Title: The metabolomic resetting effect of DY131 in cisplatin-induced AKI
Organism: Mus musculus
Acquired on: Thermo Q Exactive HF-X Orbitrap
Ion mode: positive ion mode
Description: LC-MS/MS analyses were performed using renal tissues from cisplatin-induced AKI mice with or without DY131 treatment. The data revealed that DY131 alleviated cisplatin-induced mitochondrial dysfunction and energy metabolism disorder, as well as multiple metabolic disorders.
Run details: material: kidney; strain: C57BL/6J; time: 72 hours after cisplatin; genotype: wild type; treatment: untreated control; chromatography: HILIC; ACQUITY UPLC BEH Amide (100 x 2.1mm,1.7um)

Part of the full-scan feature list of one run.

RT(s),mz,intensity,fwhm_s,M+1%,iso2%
7,288.3,1.6e5,5,-,-
7,81.0,1.3e4,12,-,-
8,85.1,7.3e4,10,-,-
8,226.2,4.2e4,13,-,-
8,292.1,9.5e3,7,-,-
11,179.1,3.2e4,6,-,-
11,175.1,7.1e3,11,-,-
12,256.3,6.0e4,10,-,-
12,223.1,7.2e3,12,-,-
12,279.1,6.5e3,8,-,-
13,282.2,7.4e3,14,-,-
14,140.1,2.8e5,8,-,-
14,85.1,8.0e4,9,-,-
14,280.2,7.2e3,11,-,-
15,76.0,6.9e3,21,-,-
15,189.1,6.4e3,8,-,-
16,288.3,1.8e5,20,-,-
16,200.1,1.1e4,8,-,-
17,260.2,6.1e3,6,-,-
17,243.1,3.4e5,4,-,-
17,104.1,1.4e5,7,-,-
17,145.1,4.6e4,5,-,-
17,464.1,2.4e4,4,-,-
17,213.2,1.6e4,5,-,-
17,216.0,6.4e3,11,-,-
19,137.0,1.6e5,15,-,-
19,220.1,6.0e3,14,-,-
20,179.1,3.6e4,17,-,-
20,289.3,3.4e4,27,-,-
21,142.1,7.7e4,18,-,-
21,187.1,5.8e4,23,-,-
22,140.1,3.1e5,15,-,-
22,104.1,1.4e5,5,-,-
22,196.2,7.9e3,10,-,-
22,160.1,6.4e3,8,-,-
23,491.3,1.2e5,3,27,-
23,447.4,4.6e4,5,-,-
23,538.1,9.5e3,9,-,-
24,85.1,9.1e4,15,-,-
24,271.1,8.3e4,3,-,-
24,445.4,3.7e4,4,-,-
24,352.3,1.1e4,9,-,-
24,261.1,8.3e3,6,-,-
25,420.0,3.2e5,3,-,-
25,396.1,2.8e5,5,-,-
25,379.1,2.0e5,4,-,-
25,75.1,2.1e4,11,-,-
26,340.1,3.0e5,4,-,-
26,369.3,2.9e5,4,-,-
26,285.1,2.3e5,4,-,-
26,230.1,8.2e4,5,-,-
26,199.1,5.0e4,6,-,-
26,357.1,4.8e4,3,-,-
26,262.0,1.9e4,5,-,-
26,437.1,1.0e4,4,-,-
27,204.0,1.6e5,4,-,-
28,110.1,1.2e5,4,-,-
28,351.0,7.7e4,6,-,-
28,252.1,2.2e4,6,-,-
29,175.1,1.4e5,4,-,-
29,151.1,5.1e4,7,-,-
29,367.3,3.9e4,6,-,-
29,150.1,2.3e4,11,-,-
31,503.2,2.7e5,5,45,-
31,308.0,2.1e5,3,-,-
31,613.2,1.6e5,3,-,-
31,607.4,1.5e5,3,-,-
31,1002.3,1.3e5,3,-,-
31,399.3,1.1e5,4,-,-
31,713.5,1.1e5,4,-,-
31,237.1,1.1e5,4,-,-
31,591.4,7.2e4,3,-,-
31,182.1,6.7e4,5,-,-
31,141.1,3.5e4,6,-,-
31,307.2,2.9e4,6,-,-
31,275.1,2.9e4,4,-,-
31,221.1,2.6e4,7,-,-
32,445.1,3.6e5,4,-,-
32,429.1,3.6e5,3,-,-
32,282.0,3.4e5,4,-,-
32,248.1,3.1e5,4,-,-
32,444.4,2.7e5,5,-,-
32,202.0,2.6e5,4,23,-
32,686.6,2.6e5,4,-,-
32,396.3,2.5e5,3,33,-
32,361.3,2.4e5,5,-,-
32,311.2,2.1e5,4,-,-
32,263.1,2.0e5,4,-,-
32,357.1,1.9e5,4,-,-
32,287.1,1.8e5,4,-,-
32,297.1,1.7e5,4,-,-
32,166.1,1.7e5,5,-,-
32,641.5,1.4e5,4,-,-
32,299.0,1.2e5,4,-,-
32,190.1,6.9e4,4,-,-
32,295.2,6.9e4,5,-,-
32,623.5,6.7e4,5,-,-
32,577.4,6.3e4,4,-,-
32,874.8,4.1e4,4,-,-
32,240.1,3.2e4,5,-,-
